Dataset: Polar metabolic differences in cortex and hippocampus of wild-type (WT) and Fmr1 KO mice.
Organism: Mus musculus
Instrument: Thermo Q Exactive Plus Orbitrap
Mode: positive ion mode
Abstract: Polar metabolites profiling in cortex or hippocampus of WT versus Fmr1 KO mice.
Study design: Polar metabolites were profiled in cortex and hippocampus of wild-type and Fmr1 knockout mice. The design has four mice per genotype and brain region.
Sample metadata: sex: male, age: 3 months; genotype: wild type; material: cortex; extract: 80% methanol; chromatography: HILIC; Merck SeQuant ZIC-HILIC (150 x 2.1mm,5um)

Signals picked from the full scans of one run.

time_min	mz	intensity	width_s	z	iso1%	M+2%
0.85	371.082	9.6e4	16	-	-	-
0.85	188.107	8.2e4	31	-	-	-
0.85	209.107	7.0e4	15	-	-	-
0.85	465.196	5.8e4	10	-	-	-
0.85	136.112	5.7e4	63	-	-	-
0.85	244.189	5.2e4	34	-	-	-
0.85	147.092	4.9e4	15	-	-	-
0.85	194.154	3.7e4	69	-	-	-
0.85	239.248	3.6e4	16	-	-	-
0.85	160.103	3.6e4	15	-	-	-
0.85	399.250	3.0e4	38	-	-	-
0.85	161.132	3.0e4	31	-	-	-
0.85	284.331	2.5e4	12	-	-	-
0.88	212.106	5.0e4	34	-	-	-
0.88	115.063	2.9e4	29	-	-	-
0.88	151.075	2.6e4	10	-	-	-
0.88	366.210	2.4e4	18	-	-	-
0.88	151.112	2.3e4	18	-	-	-
0.90	250.093	8.5e4	13	-	-	-
0.90	245.165	6.4e4	17	-	-	-
0.90	204.051	6.0e4	17	-	-	-
0.90	251.070	5.0e4	42	-	-	-
0.90	137.107	4.6e4	48	-	-	-
0.90	137.082	4.6e4	18	-	-	-
0.90	164.093	4.0e4	25	-	-	-
0.90	143.064	3.8e4	51	-	-	-
0.90	140.071	3.8e4	31	-	-	-
0.90	219.186	3.6e4	47	-	-	-
0.90	160.097	3.5e4	31	-	-	-
0.90	391.284	2.8e4	10	-	-	-
0.90	97.040	2.8e4	20	-	-	-
0.90	235.206	2.4e4	9	-	-	-
0.90	267.195	2.3e4	9	-	-	-
0.93	274.097	2.3e5	9	-	-	-
0.93	173.115	6.9e4	53	-	-	-
0.93	131.962	3.9e4	25	-	-	-
0.93	149.082	3.9e4	60	-	-	-
0.93	123.965	3.7e4	9	-	-	-
0.93	127.062	2.8e4	9	-	-	-
0.93	209.154	2.8e4	31	-	-	-
0.93	121.029	2.7e4	9	-	-	-
0.93	121.101	2.5e4	12	-	-	-
0.93	264.196	2.5e4	12	-	-	-
0.93	285.200	2.4e4	20	-	-	-
0.93	121.065	2.3e4	16	-	-	-
0.93	304.899	2.0e4	10	-	-	-
0.95	118.082	5.1e4	38	-	-	-
0.95	130.154	4.1e4	39	-	-	-
0.97	129.070	4.2e4	31	-	-	-
0.97	186.149	2.8e4	18	-	-	-
0.97	291.253	2.8e4	10	-	-	-
0.97	177.055	2.7e4	13	-	-	-
1.05	92.037	4.4e5	18	-	-	-
1.05	171.157	4.5e4	16	-	-	-
1.05	212.033	3.2e4	22	-	-	-
1.05	274.274	2.6e4	9	-	-	-
1.05	382.876	2.2e4	6	-	-	-
1.05	203.052	2.1e4	12	-	-	-
1.07	169.097	3.6e4	7	-	-	-
1.07	230.248	3.4e4	18	-	-	-
1.07	148.112	2.4e4	16	-	-	-
1.10	119.086	4.8e5	91	-	-	-
1.10	201.112	2.3e4	19	-	-	-
1.12	111.092	5.0e5	22	-	-	-
1.12	183.186	3.3e5	16	1	11	-
1.12	156.158	2.7e5	18	-	-	-
1.12	243.185	1.8e5	31	-	-	-
1.12	423.131	1.2e5	10	-	-	-
1.12	437.165	1.0e5	9	-	-	-
1.12	148.087	4.0e4	58	-	-	-
1.12	201.139	3.9e4	35	-	-	-
1.12	130.065	3.7e4	12	-	-	-
1.12	172.076	3.5e4	18	-	-	-
1.12	147.076	3.4e4	31	-	-	-
1.12	170.154	3.2e4	13	-	-	-
1.12	160.076	3.1e4	45	-	-	-
1.12	203.184	2.9e4	28	-	-	-
1.12	214.180	2.9e4	22	-	-	-
1.12	155.082	2.7e4	12	-	-	-
1.12	209.190	2.2e4	19	-	-	-
1.14	73.077	2.6e5	19	-	-	-
1.14	224.914	2.1e5	7	-	-	-
1.14	290.074	1.1e5	20	-	-	-
1.14	158.083	1.1e5	10	-	-	-
1.14	352.182	8.6e4	22	-	-	-
1.14	463.198	6.0e4	18	-	-	-
1.14	458.384	4.6e4	15	-	-	-
1.14	530.529	4.3e4	9	-	-	-
1.14	87.100	3.9e4	18	-	-	-
1.14	235.913	3.6e4	12	-	-	-
1.14	164.093	3.6e4	16	-	-	-
1.14	222.149	3.5e4	28	-	-	-
1.14	151.061	3.4e4	18	-	-	-
1.14	161.107	3.2e4	10	-	-	-
1.14	79.042	3.1e4	19	-	-	-
1.14	137.096	2.7e4	13	-	-	-
1.14	182.081	2.3e4	18	-	-	-
1.17	274.097	1.1e5	6	-	-	-
1.17	130.164	6.0e4	20	-	-	-
1.17	131.165	3.4e4	20	-	-	-
1.17	164.115	2.7e4	31	-	-	-
1.19	130.155	5.2e4	23	-	-	-
1.19	168.102	2.6e4	19	-	-	-
1.19	100.051	2.2e4	22	-	-	-
1.22	118.083	4.3e4	20	-	-	-
1.22	124.112	3.3e4	19	-	-	-
1.22	270.242	2.8e4	10	-	-	-
1.24	87.045	3.6e5	80	-	-	-
1.24	131.156	3.6e4	22	-	-	-
1.24	325.143	3.5e4	10	-	-	-
1.24	121.101	3.3e4	6	-	-	-
1.24	184.133	3.2e4	44	-	-	-
1.24	137.060	3.1e4	10	-	-	-
1.24	121.029	2.9e4	12	-	-	-
1.24	167.082	2.9e4	10	-	-	-
1.24	274.274	2.6e4	7	-	-	-
1.24	214.216	2.6e4	9	-	-	-
1.27	139.123	2.3e5	32	-	-	-
1.27	435.167	1.9e5	20	-	-	-
1.27	191.085	1.6e5	25	-	-	-
1.27	131.064	1.5e5	25	-	-	-
1.27	444.404	1.3e5	20	-	-	-
1.27	128.144	9.1e4	22	-	-	-
1.27	232.040	8.5e4	12	-	-	-
1.27	176.020	6.3e4	23	-	-	-
1.27	115.123	5.4e4	12	-	-	-
1.27	222.112	4.6e4	36	-	-	-
1.27	118.091	4.5e4	13	-	-	-
1.27	276.095	4.3e4	12	-	-	-
1.27	165.048	4.2e4	18	-	-	-
1.27	208.133	3.2e4	9	-	-	-
1.27	169.097	3.2e4	9	-	-	-
1.27	233.915	2.6e4	10	-	-	-
1.29	157.170	8.0e4	33	-	-	-
1.29	314.284	4.3e4	18	-	-	-
1.29	134.060	3.8e4	16	-	-	-
1.29	250.093	3.7e4	13	-	-	-
1.29	290.269	3.4e4	51	-	-	-
1.29	144.102	3.3e4	12	-	-	-
1.29	154.098	3.1e4	16	-	-	-
1.29	137.065	2.8e4	13	-	-	-
1.32	130.154	6.4e4	28	-	-	-
1.32	118.082	5.2e4	31	-	-	-
1.34	217.107	4.2e4	10	-	-	-
1.36	858.524	1.3e5	9	-	-	-
1.36	93.059	1.1e5	6	-	-	-
1.36	212.085	8.4e4	28	-	-	-
1.36	260.194	3.7e4	28	-	-	-
1.39	884.543	2.0e5	10	-	-	-
1.39	520.355	6.0e4	6	-	-	-
1.41	788.544	6.5e5	12	1	43	-
1.41	887.564	6.5e5	10	1	59	16
1.41	577.519	6.0e5	10	1	42	-
1.41	812.544	5.6e5	10	1	54	-
1.41	625.519	5.3e5	12	1	41	-
1.41	92.949	4.2e5	9	-	-	-
1.41	651.534	3.4e5	10	1	43	-
1.41	876.559	2.7e5	10	1	49	25
1.41	726.587	2.5e5	10	1	38	-
1.41	834.529	2.5e5	10	1	57	-
1.41	774.539	2.4e5	16	1	57	-
1.41	885.547	2.4e5	9	1	47	-
1.41	859.532	2.3e5	12	1	64	-
1.41	548.335	2.0e5	14	1	33	-
1.41	551.503	2.0e5	9	1	42	-
1.41	93.060	2.0e5	7	-	-	-
1.41	744.597	2.0e5	12	1	50	-
1.41	902.575	1.8e5	10	1	73	-
1.41	562.351	1.7e5	10	-	-	-
1.41	614.441	1.6e5	7	-	-	-
1.41	623.503	1.5e5	9	-	-	-
1.41	890.637	1.3e5	7	1	47	-
1.41	475.297	1.3e5	12	-	-	-
1.41	792.670	1.3e5	17	1	44	-
1.41	492.324	1.2e5	7	-	-	-
1.41	808.511	1.2e5	10	-	-	-
1.41	385.273	1.1e5	24	-	-	-
1.41	92.947	1.0e5	9	-	-	-
1.41	816.574	9.5e4	10	-	-	-
1.41	784.663	8.4e4	24	-	-	-
1.41	892.655	8.3e4	17	-	-	-
1.41	880.511	7.0e4	7	-	-	-
1.44	764.521	6.4e5	14	1	52	-
1.44	762.529	4.6e5	10	1	51	-
1.44	530.348	4.5e5	10	1	40	11
1.44	371.101	4.3e5	10	1	20	-
1.44	840.576	4.1e5	12	1	52	-
1.44	724.527	2.8e5	19	1	50	-
1.44	338.341	2.5e5	26	1	31	-
1.44	133.101	2.4e5	16	-	-	-
1.44	223.064	2.3e5	12	-	-	-
1.44	341.305	2.3e5	23	-	-	-
1.44	634.541	2.3e5	10	1	35	-
1.44	84.620	2.2e5	6	-	-	-
1.44	339.289	2.1e5	26	-	-	-
1.44	628.194	2.1e5	10	1	51	36
1.44	782.647	2.0e5	24	-	-	-
1.44	708.511	1.9e5	9	1	56	-
1.44	297.082	1.9e5	10	-	-	-
1.44	702.213	1.8e5	10	1	64	55
1.44	337.201	1.5e5	14	-	-	-
1.44	554.176	1.4e5	9	-	-	-
1.44	564.535	1.4e5	22	1	36	-
1.44	658.541	1.4e5	9	1	56	-
1.44	355.070	1.3e5	12	-	-	-
1.44	558.379	1.3e5	9	-	-	-
1.44	660.555	1.2e5	14	-	-	-
1.44	368.388	1.1e5	10	-	-	-
1.44	445.120	1.1e5	7	-	-	-
1.44	605.550	1.1e5	12	1	48	-
1.44	776.232	1.1e5	14	1	79	-
1.44	73.717	9.8e4	7	-	-	-
1.44	149.045	9.7e4	12	-	-	-
1.44	736.543	9.3e4	6	-	-	-
1.44	281.051	9.0e4	7	-	-	-
1.44	603.534	8.8e4	12	-	-	-
1.44	850.250	7.3e4	12	-	-	-
1.44	818.590	7.1e4	13	-	-	-
1.44	463.131	6.8e4	7	-	-	-
1.44	622.407	6.8e4	12	-	-	-
1.44	882.521	4.6e4	6	-	-	-
1.46	832.584	4.7e5	10	1	54	-
1.46	680.480	4.6e5	12	1	54	-
1.46	810.680	3.3e5	26	1	57	-
1.46	312.326	2.9e5	19	1	29	-
1.46	353.196	2.0e5	10	-	-	-
1.46	81.730	1.9e5	6	-	-	-
1.46	326.342	1.3e5	12	-	-	-
1.46	728.560	1.1e5	23	-	-	-
1.46	612.556	1.0e5	19	-	-	-
1.46	851.251	9.6e4	6	-	-	-
1.46	480.514	8.2e4	14	-	-	-
1.46	340.357	8.1e4	12	-	-	-
1.46	686.571	8.1e4	6	-	-	-
1.46	452.483	7.6e4	13	-	-	-
1.46	645.545	5.9e4	12	-	-	-
1.46	501.285	5.9e4	7	-	-	-
1.46	269.226	5.4e4	6	-	-	-
1.48	752.558	4.5e5	22	1	49	-
1.48	298.310	2.5e5	23	-	-	-
1.48	313.273	2.2e5	27	-	-	-
1.48	81.289	1.8e5	7	-	-	-
1.48	86.952	1.5e5	12	-	-	-
1.48	740.521	1.5e5	16	1	67	-
1.48	90.066	1.1e5	10	-	-	-
1.48	774.601	1.1e5	24	-	-	-
1.48	89.618	9.2e4	10	-	-	-
1.48	81.394	9.2e4	12	-	-	-
1.48	719.541	8.4e4	17	-	-	-
1.48	745.557	7.7e4	20	-	-	-
1.48	87.063	7.7e4	12	-	-	-
1.48	610.184	7.6e4	16	-	-	-
1.48	88.061	6.8e4	14	-	-	-
1.48	85.394	5.7e4	12	-	-	-
1.48	90.178	5.6e4	7	-	-	-
1.48	190.144	5.5e4	6	-	-	-
1.48	854.570	5.4e4	7	-	-	-
1.48	780.553	4.8e4	9	-	-	-
1.51	81.618	6.0e5	19	-	-	-
1.51	773.945	4.8e5	9	2	58	-
1.51	449.348	4.4e5	10	1	27	-
1.51	699.245	4.2e5	10	1	32	-
1.51	505.411	3.8e5	10	1	29	-
1.51	84.620	3.6e5	12	-	-	-
1.51	703.574	3.2e5	16	1	46	-
1.51	81.730	2.5e5	14	-	-	-
1.51	421.317	2.5e5	10	-	-	-
1.51	746.605	2.0e5	27	1	40	-
1.51	746.568	1.9e5	24	-	-	-
1.51	84.508	1.9e5	13	-	-	-
1.51	796.584	1.6e5	24	1	53	-
1.51	720.553	1.3e5	17	1	54	-
1.51	125.000	1.3e5	19	-	-	-
1.51	508.545	1.3e5	23	-	-	-
1.51	764.939	1.3e5	4	2	47	-
1.51	81.617	1.3e5	13	-	-	-
1.51	692.918	1.1e5	13	2	71	-
1.51	838.630	9.8e4	14	1	70	-
1.51	736.927	7.6e4	6	-	-	-
1.51	81.401	7.2e4	26	-	-	-
1.51	280.097	7.1e4	19	-	-	-
1.51	718.574	7.1e4	13	-	-	-
1.51	814.629	7.0e4	24	-	-	-
1.51	87.400	5.9e4	6	-	-	-
1.51	84.733	5.5e4	27	-	-	-
1.51	378.265	5.3e4	19	-	-	-
1.53	940.497	1.3e5	9	2	99	-
1.53	87.624	7.7e4	30	-	-	-
1.53	520.303	5.1e4	10	-	-	-
1.53	342.308	4.8e4	10	-	-	-
1.53	470.436	4.6e4	9	-	-	-
1.56	800.660	2.2e5	30	-	-	-
1.56	702.543	1.9e5	27	1	42	-
1.56	744.554	1.8e5	20	-	-	-
1.56	358.368	1.2e5	32	-	-	-
1.56	368.144	8.7e4	20	-	-	-
1.56	748.582	7.9e4	20	-	-	-
1.56	720.437	5.3e4	7	-	-	-
1.58	103.956	4.2e5	7	-	-	-
1.58	812.692	1.4e5	35	-	-	-
1.58	928.507	1.4e5	19	2	76	-
1.58	780.589	1.3e5	24	1	53	-
1.58	936.520	1.1e5	13	2	132	-
1.58	747.573	8.7e4	17	-	-	-
1.58	826.676	7.6e4	22	-	-	-
1.58	536.577	6.1e4	17	-	-	-
1.58	98.060	5.7e4	19	-	-	-
1.58	580.361	5.7e4	10	-	-	-
1.58	610.335	5.2e4	12	-	-	-
1.58	383.331	5.0e4	20	-	-	-
1.60	814.670	2.0e5	22	1	60	-
1.60	718.538	1.6e5	24	-	-	-
1.60	372.293	8.0e4	19	-	-	-
1.60	880.716	5.4e4	14	-	-	-
1.63	369.351	5.1e5	14	1	29	-
1.63	401.341	3.2e5	23	1	28	-
1.63	73.025	1.9e5	13	-	-	-
1.63	546.525	1.5e5	22	-	-	-
1.63	922.785	1.2e5	29	-	-	-
1.63	882.732	1.1e5	14	1	52	-
1.63	270.279	1.1e5	32	-	-	-
1.63	385.346	1.0e5	14	-	-	-
1.63	812.654	1.0e5	24	-	-	-
1.63	783.651	9.5e4	23	-	-	-
1.63	197.081	8.9e4	23	-	-	-
1.63	754.569	8.7e4	23	-	-	-
1.63	819.287	8.3e4	7	-	-	-
1.63	164.307	7.4e4	9	-	-	-
1.63	340.293	5.9e4	16	-	-	-
1.65	185.111	6.9e5	17	-	-	-
1.65	530.529	6.4e5	6	1	38	-
1.65	454.155	5.5e5	16	1	18	-
1.65	275.095	5.2e5	19	1	13	-
1.65	710.593	4.3e5	14	1	43	-
1.65	204.087	3.7e5	22	-	-	-
1.65	284.295	3.7e5	27	1	19	-
1.65	138.055	3.1e5	23	-	-	-
1.65	186.076	2.5e5	22	-	-	-
1.65	890.656	2.3e5	20	1	55	-
1.65	570.283	2.2e5	26	1	32	-
1.65	144.066	2.1e5	26	-	-	-
1.65	828.692	1.7e5	26	1	66	-
1.65	928.006	1.3e5	14	1	76	-
1.65	872.645	1.3e5	16	1	60	-
1.65	168.066	1.0e5	11	-	-	-
1.65	303.232	8.6e4	16	-	-	-
1.65	395.292	7.9e4	14	-	-	-
1.65	282.279	7.8e4	40	-	-	-
1.65	299.258	7.7e4	14	-	-	-
1.65	281.247	7.7e4	13	-	-	-
1.65	930.482	7.3e4	10	2	119	-
1.65	795.628	6.6e4	20	-	-	-
1.65	129.048	5.7e4	16	-	-	-
1.68	918.485	2.3e5	14	2	86	-
1.68	183.186	2.2e5	11	-	-	-
1.68	592.324	1.1e5	29	-	-	-
1.68	297.242	1.0e5	30	-	-	-
1.68	594.582	8.4e4	14	-	-	-
1.68	719.433	8.0e4	24	-	-	-
1.68	288.199	7.2e4	10	-	-	-
1.68	213.139	5.5e4	14	-	-	-
1.68	108.045	5.0e4	9	-	-	-
1.68	298.274	4.1e4	11	-	-	-
1.70	272.258	2.6e5	26	-	-	-
1.70	361.273	2.5e5	27	1	33	-
1.70	910.487	2.0e5	14	2	88	-
1.70	263.200	1.9e5	13	-	-	-
1.70	860.313	1.9e5	10	1	32	-
1.70	286.237	1.7e5	33	-	-	-
1.70	896.769	1.5e5	24	1	55	-
1.70	801.663	1.2e5	32	1	60	-
1.70	102.165	1.2e5	16	-	-	-
1.70	102.221	1.2e5	17	-	-	-
1.70	730.572	8.5e4	17	-	-	-
1.70	898.782	7.7e4	27	-	-	-
1.70	925.803	6.8e4	14	-	-	-
1.70	102.277	6.6e4	11	-	-	-
1.70	385.306	6.5e4	13	-	-	-
1.72	482.324	2.5e5	27	1	30	-
1.72	172.112	2.3e5	22	-	-	-
1.72	933.508	2.2e5	19	2	98	-
1.72	601.335	1.3e5	30	-	-	-
1.72	156.042	1.0e5	20	-	-	-
1.72	603.293	9.5e4	24	-	-	-
1.72	85.077	8.0e4	19	-	-	-
1.72	426.357	6.9e4	26	-	-	-
1.75	526.314	1.5e5	24	-	-	-
1.75	240.232	1.4e5	38	-	-	-
1.75	520.340	1.3e5	25	-	-	-
1.75	269.211	1.3e5	20	-	-	-
1.75	167.070	1.2e5	22	-	-	-
1.75	621.303	1.2e5	17	-	-	-
1.75	300.253	1.1e5	22	-	-	-
1.75	304.175	1.1e5	26	-	-	-
1.75	452.221	9.7e4	9	-	-	-
1.75	284.961	8.6e4	16	-	-	-
1.75	526.293	8.3e4	24	-	-	-
1.75	295.227	8.1e4	27	-	-	-
1.75	326.163	8.0e4	17	-	-	-
1.75	502.293	7.8e4	22	-	-	-
